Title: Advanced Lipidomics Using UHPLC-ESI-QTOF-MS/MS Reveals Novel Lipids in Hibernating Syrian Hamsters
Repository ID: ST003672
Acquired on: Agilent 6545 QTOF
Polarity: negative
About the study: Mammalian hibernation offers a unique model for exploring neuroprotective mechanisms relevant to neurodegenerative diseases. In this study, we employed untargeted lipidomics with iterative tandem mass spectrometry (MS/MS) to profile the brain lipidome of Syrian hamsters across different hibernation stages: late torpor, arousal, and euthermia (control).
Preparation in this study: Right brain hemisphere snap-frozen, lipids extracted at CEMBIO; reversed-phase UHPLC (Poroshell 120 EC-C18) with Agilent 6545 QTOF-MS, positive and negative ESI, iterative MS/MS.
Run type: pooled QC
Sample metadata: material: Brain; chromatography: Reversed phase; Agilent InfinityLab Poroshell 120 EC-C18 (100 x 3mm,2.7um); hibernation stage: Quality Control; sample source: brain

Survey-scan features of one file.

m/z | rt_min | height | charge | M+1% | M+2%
371.129 | 0.77 | 9.1e2 | - | - | -
339.141 | 0.77 | 8.9e2 | - | - | -
230.042 | 0.77 | 8.7e2 | - | - | -
373.177 | 0.77 | 8.3e2 | - | - | -
267.963 | 0.77 | 8.1e2 | - | - | -
186.016 | 0.77 | 7.8e2 | - | - | -
164.039 | 0.78 | 5.2e3 | - | - | -
107.036 | 0.78 | 3.0e3 | - | - | -
246.038 | 0.78 | 2.2e3 | - | - | -
311.181 | 0.78 | 2.1e3 | - | - | -
451.329 | 0.78 | 1.9e3 | 1 | 30 | -
209.104 | 0.78 | 1.8e3 | - | - | -
297.166 | 0.78 | 1.5e3 | - | - | -
198.076 | 0.78 | 9.2e2 | - | - | -
272.065 | 0.78 | 8.3e2 | - | - | -
1077.992 | 0.78 | 7.8e2 | - | - | -
396.126 | 0.79 | 3.1e3 | 1 | 20 | -
189.112 | 0.79 | 2.9e3 | - | - | -
212.090 | 0.79 | 2.5e3 | - | - | -
228.064 | 0.79 | 2.4e3 | - | - | -
232.022 | 0.79 | 1.6e3 | - | - | -
169.086 | 0.79 | 1.2e3 | - | - | -
385.147 | 0.79 | 1.2e3 | - | - | -
205.052 | 0.79 | 1.1e3 | - | - | -
143.035 | 0.79 | 9.7e2 | - | - | -
287.076 | 0.79 | 8.7e2 | - | - | -
242.176 | 0.79 | 4.2e3 | 1 | 18 | -
115.020 | 0.79 | 1.8e3 | - | - | -
203.083 | 0.79 | 1.4e3 | - | - | -
323.218 | 0.79 | 1.1e3 | - | - | -
397.182 | 0.79 | 1.1e3 | - | - | -
352.244 | 0.79 | 8.8e2 | - | - | -
299.108 | 0.79 | 8.5e2 | - | - | -
183.017 | 0.79 | 8.4e2 | - | - | -
351.178 | 0.79 | 7.7e2 | - | - | -
352.946 | 0.79 | 7.7e2 | - | - | -
310.150 | 0.80 | 2.5e3 | - | - | -
131.045 | 0.80 | 2.1e3 | - | - | -
258.074 | 0.80 | 1.9e3 | - | - | -
288.060 | 0.80 | 1.8e3 | - | - | -
